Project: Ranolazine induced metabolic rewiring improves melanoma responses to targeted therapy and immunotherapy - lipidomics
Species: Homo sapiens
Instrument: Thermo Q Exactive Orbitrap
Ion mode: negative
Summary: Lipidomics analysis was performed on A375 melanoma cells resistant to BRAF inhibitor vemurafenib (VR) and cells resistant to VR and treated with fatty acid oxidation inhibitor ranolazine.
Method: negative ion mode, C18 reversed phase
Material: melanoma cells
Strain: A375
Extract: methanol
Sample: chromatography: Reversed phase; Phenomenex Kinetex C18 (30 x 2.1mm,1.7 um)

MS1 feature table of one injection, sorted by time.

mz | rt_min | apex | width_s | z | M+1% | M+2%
607.004 | 1.77 | 9.9e3 | 2 | - | - | -
443.266 | 1.77 | 9.3e3 | 6 | - | - | -
502.082 | 1.77 | 5.9e4 | 3 | 1 | 28 | 37
315.254 | 1.77 | 5.8e4 | 15 | 1 | 23 | -
311.296 | 1.77 | 1.2e4 | 49 | - | - | -
259.952 | 1.77 | 9.9e3 | 7 | - | - | -
164.082 | 1.77 | 8.7e3 | 2 | - | - | -
199.061 | 1.77 | 7.3e3 | 4 | - | - | -
383.244 | 1.78 | 9.7e3 | 4 | - | - | -
514.673 | 1.79 | 1.5e5 | 3 | 2 | 47 | -
172.142 | 1.79 | 4.2e4 | 72 | - | - | -
399.275 | 1.79 | 2.0e4 | 18 | - | - | -
208.098 | 1.79 | 7.4e3 | 3 | - | - | -
141.054 | 1.79 | 1.5e4 | 4 | - | - | -
152.034 | 1.79 | 8.9e3 | 7 | - | - | -
279.164 | 1.80 | 5.0e4 | 5 | - | - | -
405.286 | 1.80 | 3.8e4 | 14 | 1 | 32 | -
539.681 | 1.80 | 3.7e4 | 3 | - | - | -
355.249 | 1.80 | 2.4e4 | 19 | - | - | -
540.183 | 1.80 | 1.2e4 | 3 | - | - | -
385.224 | 1.80 | 1.2e4 | 10 | - | - | -
501.135 | 1.80 | 9.5e3 | 2 | - | - | -
165.837 | 1.80 | 8.4e3 | 4 | - | - | -
297.047 | 1.81 | 4.9e4 | 5 | - | - | -
412.318 | 1.81 | 2.5e4 | 3 | - | - | -
323.169 | 1.81 | 1.9e4 | 8 | - | - | -
315.075 | 1.81 | 1.2e4 | 4 | - | - | -
381.205 | 1.81 | 1.1e4 | 2 | - | - | -
313.079 | 1.82 | 8.4e4 | 4 | - | - | -
497.291 | 1.82 | 2.8e4 | 4 | - | - | -
286.211 | 1.82 | 9.7e3 | 10 | - | - | -
267.197 | 1.82 | 1.7e5 | 16 | - | - | -
367.213 | 1.82 | 1.4e4 | 3 | - | - | -
283.167 | 1.82 | 1.3e4 | 9 | - | - | -
164.082 | 1.82 | 1.2e4 | 5 | - | - | -
164.071 | 1.82 | 1.1e4 | 6 | - | - | -
127.039 | 1.82 | 9.7e3 | 11 | - | - | -
251.129 | 1.82 | 9.6e3 | 7 | - | - | -
216.124 | 1.82 | 9.1e3 | 5 | - | - | -
154.050 | 1.82 | 8.8e3 | 2 | - | - | -
232.062 | 1.82 | 8.7e3 | 3 | - | - | -
150.001 | 1.83 | 2.4e4 | 126 | - | - | -
314.078 | 1.83 | 1.8e4 | 5 | - | - | -
314.242 | 1.83 | 1.6e4 | 17 | - | - | -
471.260 | 1.83 | 1.4e4 | 10 | - | - | -
419.229 | 1.83 | 1.3e4 | 17 | - | - | -
443.229 | 1.83 | 1.1e4 | 29 | - | - | -
239.067 | 1.83 | 9.8e3 | 13 | - | - | -
169.097 | 1.83 | 9.8e3 | 9 | - | - | -
183.011 | 1.83 | 9.3e3 | 3 | - | - | -
396.146 | 1.84 | 2.6e4 | 4 | - | - | -
393.172 | 1.84 | 2.0e4 | 4 | - | - | -
162.059 | 1.84 | 1.3e4 | 3 | - | - | -
397.227 | 1.84 | 1.1e5 | 6 | 1 | 24 | -
268.200 | 1.84 | 2.9e4 | 15 | - | - | -
595.290 | 1.84 | 1.7e4 | 6 | - | - | -
299.027 | 1.84 | 7.8e3 | 7 | - | - | -
343.176 | 1.85 | 1.5e4 | 30 | - | - | -
441.286 | 1.85 | 1.2e4 | 17 | - | - | -
200.137 | 1.85 | 1.1e4 | 9 | - | - | -
148.969 | 1.85 | 9.6e3 | 3 | - | - | -
178.972 | 1.85 | 8.8e3 | 2 | - | - | -
251.165 | 1.85 | 8.5e3 | 5 | - | - | -
233.155 | 1.85 | 9.0e4 | 4 | 1 | 20 | -
441.253 | 1.85 | 6.7e4 | 4 | 1 | 21 | -
485.279 | 1.85 | 4.1e4 | 4 | - | - | -
529.305 | 1.85 | 2.5e4 | 4 | - | - | -
346.260 | 1.85 | 2.3e4 | 10 | - | - | -
138.019 | 1.85 | 1.8e4 | 122 | - | - | -
253.108 | 1.85 | 9.2e3 | 6 | - | - | -
170.081 | 1.85 | 8.9e3 | 2 | - | - | -
573.330 | 1.86 | 1.9e4 | 5 | - | - | -
291.200 | 1.86 | 1.3e4 | 5 | - | - | -
267.124 | 1.86 | 1.3e4 | 12 | - | - | -
459.224 | 1.86 | 1.2e4 | 33 | - | - | -
404.274 | 1.86 | 1.0e4 | 11 | - | - | -
237.950 | 1.86 | 8.0e3 | 5 | - | - | -
291.161 | 1.87 | 1.6e4 | 3 | - | - | -
148.076 | 1.87 | 1.2e4 | 28 | - | - | -
144.110 | 1.87 | 1.1e4 | 18 | - | - | -
231.124 | 1.87 | 8.8e3 | 5 | - | - | -
289.166 | 1.87 | 8.4e3 | 6 | - | - | -
593.123 | 1.87 | 8.3e3 | 6 | - | - | -
343.228 | 1.88 | 2.3e4 | 3 | - | - | -
157.097 | 1.88 | 9.8e3 | 5 | - | - | -
503.287 | 1.88 | 9.3e3 | 15 | - | - | -
151.087 | 1.88 | 8.8e3 | 6 | - | - | -
374.140 | 1.88 | 1.9e4 | 7 | - | - | -
343.249 | 1.88 | 1.5e4 | 36 | - | - | -
247.170 | 1.88 | 1.4e4 | 3 | - | - | -
316.213 | 1.88 | 1.1e4 | 3 | - | - | -
383.208 | 1.88 | 9.4e3 | 3 | - | - | -
478.253 | 1.88 | 7.9e3 | 3 | - | - | -
555.273 | 1.89 | 4.0e4 | 4 | 1 | 36 | -
457.281 | 1.89 | 1.3e4 | 17 | - | - | -
433.245 | 1.89 | 1.1e4 | 10 | - | - | -
269.227 | 1.89 | 1.1e4 | 3 | - | - | -
339.182 | 1.89 | 1.0e4 | 2 | - | - | -
419.265 | 1.89 | 8.1e3 | 4 | - | - | -
285.244 | 1.90 | 9.7e4 | 10 | 1 | 20 | -
337.185 | 1.90 | 1.6e4 | 7 | - | - | -
519.297 | 1.90 | 1.4e4 | 9 | - | - | -
141.055 | 1.90 | 1.4e4 | 6 | - | - | -
141.066 | 1.90 | 9.3e3 | 3 | - | - | -
249.892 | 1.90 | 9.1e3 | 6 | - | - | -
415.270 | 1.90 | 9.0e3 | 4 | - | - | -
293.213 | 1.91 | 2.8e4 | 15 | - | - | -
323.190 | 1.91 | 2.7e4 | 3 | - | - | -
701.334 | 1.91 | 2.1e4 | 4 | - | - | -
445.296 | 1.91 | 1.2e4 | 4 | - | - | -
531.277 | 1.91 | 1.0e4 | 5 | - | - | -
167.107 | 1.91 | 9.5e3 | 4 | - | - | -
319.228 | 1.91 | 6.7e4 | 8 | 1 | 21 | -
434.237 | 1.91 | 1.8e4 | 2 | - | - | -
421.227 | 1.91 | 1.8e4 | 3 | - | - | -
163.076 | 1.91 | 1.0e4 | 5 | - | - | -
451.151 | 1.92 | 5.0e4 | 6 | 1 | 35 | -
429.334 | 1.92 | 4.8e4 | 4 | 1 | 23 | -
415.307 | 1.92 | 1.2e4 | 8 | - | - | -
237.150 | 1.92 | 1.1e4 | 57 | - | - | -
176.959 | 1.92 | 1.1e4 | 5 | - | - | -
305.161 | 1.92 | 1.1e4 | 4 | - | - | -
386.237 | 1.92 | 1.0e4 | 2 | - | - | -
186.157 | 1.93 | 3.8e4 | 51 | - | - | -
351.216 | 1.93 | 2.1e4 | 14 | - | - | -
164.034 | 1.93 | 1.1e4 | 3 | - | - | -
471.296 | 1.93 | 1.1e4 | 7 | - | - | -
501.307 | 1.93 | 9.0e3 | 4 | - | - | -
216.124 | 1.93 | 8.0e3 | 5 | - | - | -
141.055 | 1.94 | 1.4e4 | 13 | - | - | -
221.958 | 1.94 | 9.2e3 | 3 | - | - | -
228.169 | 1.94 | 9.2e3 | 3 | - | - | -
281.213 | 1.95 | 4.3e4 | 15 | 1 | 24 | -
413.291 | 1.95 | 1.9e4 | 31 | - | - | -
328.258 | 1.95 | 1.3e4 | 10 | - | - | -
270.164 | 1.95 | 8.2e3 | 4 | - | - | -
515.287 | 1.95 | 1.1e4 | 4 | - | - | -
223.170 | 1.95 | 1.1e4 | 10 | - | - | -
342.229 | 1.95 | 9.0e3 | 4 | - | - | -
526.316 | 1.96 | 4.3e4 | 4 | 1 | 37 | -
247.892 | 1.96 | 3.9e4 | 48 | - | - | -
515.681 | 1.96 | 2.5e4 | 3 | 2 | 45 | -
407.188 | 1.96 | 2.5e4 | 4 | - | - | -
339.254 | 1.96 | 2.2e4 | 31 | - | - | -
367.216 | 1.96 | 2.0e4 | 5 | - | - | -
147.788 | 1.96 | 1.7e4 | 3 | - | - | -
183.011 | 1.96 | 1.3e4 | 2 | - | - | -
477.270 | 1.96 | 1.1e4 | 19 | - | - | -
267.160 | 1.96 | 9.6e3 | 2 | - | - | -
389.255 | 1.96 | 9.5e3 | 4 | - | - | -
178.972 | 1.96 | 9.1e3 | 5 | - | - | -
410.162 | 1.96 | 3.0e4 | 4 | - | - | -
331.213 | 1.96 | 1.3e4 | 5 | - | - | -
357.265 | 1.96 | 1.2e4 | 21 | - | - | -
425.291 | 1.96 | 1.1e4 | 26 | - | - | -
387.276 | 1.96 | 9.0e3 | 3 | - | - | -
611.037 | 1.97 | 3.7e4 | 3 | - | - | -
411.241 | 1.97 | 1.9e4 | 7 | - | - | -
498.263 | 1.97 | 1.7e4 | 5 | - | - | -
311.187 | 1.97 | 1.1e4 | 4 | - | - | -
398.230 | 1.97 | 9.6e3 | 2 | - | - | -
345.244 | 1.98 | 4.7e4 | 4 | 1 | 28 | -
571.290 | 1.98 | 4.2e4 | 3 | 1 | 30 | -
496.269 | 1.98 | 2.3e4 | 4 | - | - | -
427.343 | 1.98 | 2.0e4 | 36 | - | - | -
455.267 | 1.98 | 1.4e4 | 11 | - | - | -
381.114 | 1.98 | 1.0e4 | 2 | - | - | -
339.182 | 1.98 | 9.2e3 | 3 | - | - | -
281.140 | 1.98 | 1.2e4 | 9 | - | - | -
433.245 | 1.98 | 1.0e4 | 5 | - | - | -
483.274 | 1.99 | 1.6e4 | 5 | - | - | -
337.238 | 1.99 | 1.4e4 | 35 | - | - | -
167.082 | 1.99 | 1.3e4 | 14 | - | - | -
761.392 | 1.99 | 1.2e4 | 3 | - | - | -
245.904 | 1.99 | 1.1e4 | 6 | - | - | -
369.301 | 1.99 | 9.8e3 | 4 | - | - | -
522.284 | 2.00 | 5.5e4 | 7 | 1 | 30 | -
404.274 | 2.00 | 1.5e4 | 12 | - | - | -
441.359 | 2.00 | 1.4e4 | 9 | - | - | -
186.121 | 2.00 | 1.4e4 | 99 | - | - | -
499.293 | 2.00 | 1.3e4 | 8 | - | - | -
383.244 | 2.00 | 9.8e3 | 7 | - | - | -
567.299 | 2.00 | 1.7e4 | 4 | - | - | -
483.333 | 2.00 | 1.2e4 | 12 | - | - | -
178.858 | 2.00 | 1.2e4 | 12 | - | - | -
404.151 | 2.00 | 1.1e4 | 4 | - | - | -
439.307 | 2.00 | 1.1e4 | 8 | - | - | -
495.369 | 2.00 | 1.0e4 | 3 | - | - | -
497.274 | 2.00 | 9.1e3 | 3 | - | - | -
510.320 | 2.01 | 1.8e4 | 8 | - | - | -
475.343 | 2.01 | 1.6e4 | 2 | - | - | -
281.175 | 2.01 | 1.4e4 | 16 | - | - | -
483.369 | 2.01 | 9.9e3 | 4 | - | - | -
246.895 | 2.02 | 1.2e4 | 16 | - | - | -
497.349 | 2.02 | 8.8e3 | 9 | - | - | -
337.206 | 2.03 | 1.4e5 | 3 | 1 | 19 | -
333.229 | 2.03 | 1.1e5 | 3 | 1 | 17 | -
597.306 | 2.03 | 9.1e4 | 5 | 1 | 29 | -
552.331 | 2.03 | 8.7e4 | 10 | 1 | 34 | -
564.097 | 2.03 | 6.1e4 | 3 | 1 | 37 | 39
220.873 | 2.03 | 1.0e4 | 12 | - | - | -
367.249 | 2.03 | 9.7e3 | 6 | - | - | -
501.271 | 2.03 | 8.7e3 | 5 | - | - | -
250.145 | 2.04 | 1.0e5 | 4 | 1 | 15 | -
221.154 | 2.04 | 2.8e4 | 5 | - | - | -
413.255 | 2.04 | 1.1e4 | 4 | - | - | -
395.317 | 2.04 | 1.0e4 | 5 | - | - | -
307.195 | 2.05 | 7.7e4 | 4 | 1 | 18 | -
450.263 | 2.05 | 4.5e4 | 7 | - | - | -
626.347 | 2.05 | 2.0e4 | 7 | - | - | -
181.098 | 2.05 | 1.4e4 | 6 | - | - | -
267.124 | 2.05 | 1.2e4 | 5 | - | - | -
373.224 | 2.05 | 1.0e4 | 9 | - | - | -
441.286 | 2.05 | 9.9e3 | 2 | - | - | -
381.232 | 2.06 | 9.0e4 | 3 | 1 | 20 | -
409.236 | 2.06 | 5.8e4 | 3 | - | - | -
403.270 | 2.06 | 5.5e4 | 23 | - | - | -
473.276 | 2.06 | 1.4e4 | 46 | - | - | -
144.066 | 2.06 | 1.1e4 | 2 | - | - | -
249.892 | 2.06 | 1.0e4 | 9 | - | - | -
211.929 | 2.06 | 8.2e3 | 5 | - | - | -
602.347 | 2.07 | 7.8e4 | 5 | 1 | 34 | -
578.347 | 2.07 | 7.2e4 | 8 | 1 | 33 | -
388.253 | 2.07 | 5.6e4 | 3 | 1 | 32 | -
415.271 | 2.07 | 1.6e4 | 14 | - | - | -
429.250 | 2.07 | 1.2e4 | 12 | - | - | -
299.007 | 2.07 | 1.1e4 | 15 | - | - | -
424.178 | 2.08 | 1.9e4 | 2 | - | - | -
408.252 | 2.08 | 1.9e4 | 3 | - | - | -
219.977 | 2.08 | 1.5e4 | 53 | - | - | -
373.045 | 2.08 | 1.3e4 | 6 | - | - | -
152.071 | 2.08 | 1.2e4 | 4 | - | - | -
158.081 | 2.08 | 1.1e4 | 8 | - | - | -
499.328 | 2.08 | 1.0e4 | 5 | - | - | -
509.289 | 2.08 | 6.3e4 | 4 | 1 | 20 | -
425.258 | 2.08 | 5.4e4 | 3 | - | - | -
469.284 | 2.08 | 3.6e4 | 4 | - | - | -
321.220 | 2.08 | 3.1e4 | 9 | - | - | -
513.310 | 2.08 | 2.3e4 | 3 | - | - | -
540.331 | 2.08 | 2.1e4 | 13 | - | - | -
303.145 | 2.08 | 1.3e4 | 35 | - | - | -
198.904 | 2.09 | 9.3e4 | 48 | - | - | -
525.282 | 2.09 | 4.9e4 | 6 | - | - | -
613.033 | 2.09 | 2.2e4 | 2 | - | - | -
557.335 | 2.09 | 1.8e4 | 9 | - | - | -
585.307 | 2.09 | 1.7e4 | 2 | - | - | -
633.308 | 2.09 | 1.6e4 | 2 | - | - | -
169.097 | 2.09 | 1.2e4 | 4 | - | - | -
270.164 | 2.09 | 8.4e3 | 5 | - | - | -
303.233 | 2.10 | 1.2e4 | 19 | - | - | -
418.215 | 2.10 | 1.0e4 | 3 | - | - | -
461.276 | 2.10 | 1.0e4 | 7 | - | - | -
476.279 | 2.10 | 5.5e4 | 9 | - | - | -
1395.751 | 2.10 | 3.0e4 | 6 | 3 | 256 | -
249.186 | 2.10 | 2.7e4 | 4 | - | - | -
314.242 | 2.10 | 1.8e4 | 22 | - | - | -
417.250 | 2.10 | 1.2e4 | 34 | - | - | -
403.234 | 2.10 | 1.2e4 | 12 | - | - | -
443.266 | 2.10 | 1.1e4 | 5 | - | - | -
164.071 | 2.10 | 1.1e4 | 10 | - | - | -
524.279 | 2.11 | 1.5e5 | 6 | - | - | -
165.040 | 2.11 | 1.1e5 | 4 | - | - | -
435.251 | 2.11 | 4.1e4 | 3 | - | - | -
177.859 | 2.11 | 1.1e4 | 24 | - | - | -
137.023 | 2.11 | 9.9e3 | 8 | - | - | -
149.009 | 2.12 | 7.6e4 | 3 | - | - | -
487.255 | 2.12 | 1.3e4 | 20 | - | - | -
253.108 | 2.12 | 1.1e4 | 13 | - | - | -
281.140 | 2.12 | 1.1e4 | 4 | - | - | -
524.336 | 2.12 | 7.4e4 | 4 | 1 | 35 | -
502.285 | 2.13 | 2.1e4 | 4 | - | - | -
347.259 | 2.13 | 1.7e4 | 7 | - | - | -
169.050 | 2.13 | 1.2e4 | 92 | - | - | -
449.328 | 2.13 | 1.2e4 | 4 | - | - | -
351.222 | 2.14 | 4.2e4 | 3 | - | - | -
417.286 | 2.14 | 3.7e4 | 6 | - | - | -
371.281 | 2.14 | 3.0e4 | 15 | - | - | -
369.192 | 2.14 | 1.3e4 | 24 | - | - | -
363.222 | 2.14 | 1.3e4 | 2 | - | - | -
209.154 | 2.14 | 1.1e4 | 21 | - | - | -
551.300 | 2.14 | 3.4e4 | 3 | - | - | -
517.302 | 2.14 | 9.8e3 | 3 | - | - | -
566.347 | 2.15 | 3.0e4 | 10 | - | - | -
373.296 | 2.15 | 1.1e4 | 6 | - | - | -
477.284 | 2.15 | 1.1e4 | 6 | - | - | -
429.250 | 2.15 | 1.1e4 | 2 | - | - | -
526.294 | 2.16 | 1.5e5 | 5 | - | - | -
321.211 | 2.16 | 9.0e4 | 3 | 1 | 16 | -
429.286 | 2.16 | 4.8e4 | 9 | - | - | -
628.363 | 2.16 | 2.6e4 | 6 | - | - | -
371.244 | 2.16 | 1.3e4 | 9 | - | - | -
483.333 | 2.16 | 1.1e4 | 7 | - | - | -
266.152 | 2.16 | 1.0e4 | 4 | - | - | -
395.247 | 2.17 | 3.2e4 | 3 | - | - | -
309.244 | 2.17 | 1.9e4 | 18 | - | - | -
1222.397 | 2.17 | 1.8e4 | 4 | - | - | -
178.858 | 2.17 | 1.2e4 | 8 | - | - | -
549.368 | 2.17 | 3.5e4 | 3 | - | - | -
355.089 | 2.17 | 3.1e4 | 3 | - | - | -
329.197 | 2.17 | 1.9e4 | 23 | - | - | -
490.330 | 2.17 | 1.5e4 | 3 | - | - | -
383.244 | 2.17 | 1.1e4 | 4 | - | - | -
503.250 | 2.17 | 1.0e4 | 7 | - | - | -
325.202 | 2.17 | 1.0e4 | 5 | - | - | -
328.258 | 2.17 | 9.9e3 | 5 | - | - | -
357.265 | 2.17 | 9.9e3 | 3 | - | - | -
313.275 | 2.18 | 8.4e4 | 10 | 1 | 22 | -
527.298 | 2.18 | 4.2e4 | 5 | - | - | -
439.273 | 2.18 | 2.4e4 | 5 | - | - | -
353.216 | 2.18 | 2.2e4 | 5 | - | - | -
255.247 | 2.18 | 2.0e4 | 30 | - | - | -
464.278 | 2.18 | 1.9e4 | 7 | - | - | -
193.087 | 2.18 | 1.4e4 | 64 | - | - | -
181.098 | 2.18 | 1.3e4 | 6 | - | - | -
283.167 | 2.18 | 1.3e4 | 6 | - | - | -
143.045 | 2.18 | 1.1e4 | 5 | - | - | -
401.255 | 2.19 | 1.5e4 | 8 | - | - | -
457.366 | 2.20 | 3.1e4 | 3 | - | - | -
379.247 | 2.20 | 2.9e4 | 6 | - | - | -
372.161 | 2.20 | 2.5e4 | 9 | - | - | -
483.299 | 2.20 | 1.8e4 | 2 | - | - | -
179.617 | 2.20 | 1.3e4 | 3 | - | - | -
216.124 | 2.20 | 9.6e3 | 3 | - | - | -
595.319 | 2.20 | 1.7e4 | 2 | - | - | -
571.349 | 2.20 | 1.6e4 | 9 | - | - | -
517.265 | 2.20 | 1.3e4 | 3 | - | - | -
363.203 | 2.20 | 1.2e4 | 5 | - | - | -
359.244 | 2.21 | 7.6e4 | 4 | - | - | -
480.310 | 2.21 | 4.5e4 | 6 | 1 | 32 | -
311.296 | 2.21 | 1.3e4 | 15 | - | - | -
636.351 | 2.21 | 1.2e4 | 2 | - | - | -
466.331 | 2.22 | 5.8e4 | 3 | 1 | 34 | -
270.252 | 2.22 | 3.0e4 | 67 | - | - | -
383.328 | 2.22 | 1.7e4 | 2 | - | - | -
417.250 | 2.22 | 1.2e4 | 4 | - | - | -
390.269 | 2.23 | 2.5e4 | 3 | - | - | -
453.395 | 2.23 | 1.2e4 | 3 | - | - | -
637.396 | 2.23 | 4.3e4 | 3 | 1 | 44 | -
321.244 | 2.23 | 1.8e4 | 19 | - | - | -
429.108 | 2.23 | 1.4e4 | 3 | - | - | -
343.249 | 2.23 | 1.3e4 | 14 | - | - | -
333.192 | 2.23 | 1.0e4 | 4 | - | - | -
452.279 | 2.24 | 1.7e5 | 4 | 1 | 24 | -
687.413 | 2.24 | 4.3e4 | 3 | - | - | -
750.408 | 2.24 | 2.9e4 | 2 | - | - | -
259.952 | 2.24 | 2.1e4 | 34 | - | - | -
365.237 | 2.24 | 1.8e4 | 2 | - | - | -
443.229 | 2.24 | 1.7e4 | 24 | - | - | -
411.239 | 2.24 | 1.5e4 | 10 | - | - | -
847.395 | 2.24 | 1.4e4 | 2 | - | - | -
356.289 | 2.24 | 1.2e4 | 2 | - | - | -
127.039 | 2.24 | 1.1e4 | 3 | - | - | -
345.229 | 2.24 | 1.2e5 | 4 | 1 | 17 | -
621.334 | 2.24 | 1.7e4 | 2 | - | - | -
308.008 | 2.24 | 1.4e4 | 47 | - | - | -
399.098 | 2.24 | 1.3e4 | 2 | - | - | -
520.386 | 2.25 | 2.2e4 | 3 | - | - | -
255.246 | 2.25 | 1.9e4 | 12 | - | - | -
468.290 | 2.25 | 1.2e4 | 4 | - | - | -
506.325 | 2.26 | 2.7e4 | 5 | - | - | -
483.406 | 2.26 | 1.6e4 | 5 | - | - | -
325.166 | 2.26 | 1.5e4 | 12 | - | - | -
297.207 | 2.26 | 1.4e4 | 63 | - | - | -
617.313 | 2.26 | 2.8e4 | 2 | - | - | -
180.923 | 2.26 | 1.4e4 | 67 | - | - | -
251.060 | 2.26 | 1.3e4 | 3 | - | - | -
242.184 | 2.26 | 1.1e4 | 3 | - | - | -
182.082 | 2.26 | 1.0e4 | 5 | - | - | -
567.377 | 2.27 | 2.3e4 | 2 | - | - | -
492.347 | 2.28 | 1.5e5 | 6 | 1 | 27 | -
538.352 | 2.28 | 1.1e5 | 4 | 1 | 36 | -
437.268 | 2.28 | 3.2e4 | 3 | - | - | -
251.202 | 2.28 | 9.5e4 | 5 | 1 | 18 | -
300.263 | 2.28 | 3.9e4 | 22 | - | - | -
299.202 | 2.28 | 2.9e4 | 5 | - | - | -
167.071 | 2.29 | 2.3e4 | 115 | - | - | -
418.310 | 2.29 | 2.1e4 | 5 | - | - | -
441.323 | 2.29 | 1.8e4 | 33 | - | - | -
426.164 | 2.29 | 1.8e4 | 3 | - | - | -
183.066 | 2.29 | 1.5e4 | 69 | - | - | -
525.380 | 2.29 | 1.4e4 | 11 | - | - | -
481.353 | 2.29 | 1.4e4 | 6 | - | - | -
347.244 | 2.30 | 1.0e5 | 3 | 1 | 21 | -
427.160 | 2.30 | 7.3e4 | 4 | 1 | 27 | -
401.164 | 2.30 | 4.4e4 | 3 | - | - | -
469.390 | 2.30 | 2.4e4 | 18 | - | - | -
143.045 | 2.30 | 1.6e4 | 3 | - | - | -
409.296 | 2.30 | 1.6e4 | 17 | - | - | -
355.213 | 2.30 | 1.3e4 | 4 | - | - | -
528.310 | 2.31 | 6.6e4 | 6 | 1 | 30 | -
337.215 | 2.31 | 2.8e4 | 3 | - | - | -
540.368 | 2.31 | 2.8e4 | 2 | 1 | 52 | -
403.234 | 2.31 | 1.6e4 | 11 | - | - | -
423.312 | 2.31 | 1.6e4 | 12 | - | - | -
333.192 | 2.31 | 1.5e4 | 5 | - | - | -
325.202 | 2.31 | 1.4e4 | 9 | - | - | -
297.171 | 2.31 | 1.3e4 | 19 | - | - | -
373.151 | 2.31 | 1.2e4 | 4 | - | - | -
399.275 | 2.31 | 1.2e4 | 2 | - | - | -
164.071 | 2.31 | 1.1e4 | 3 | - | - | -
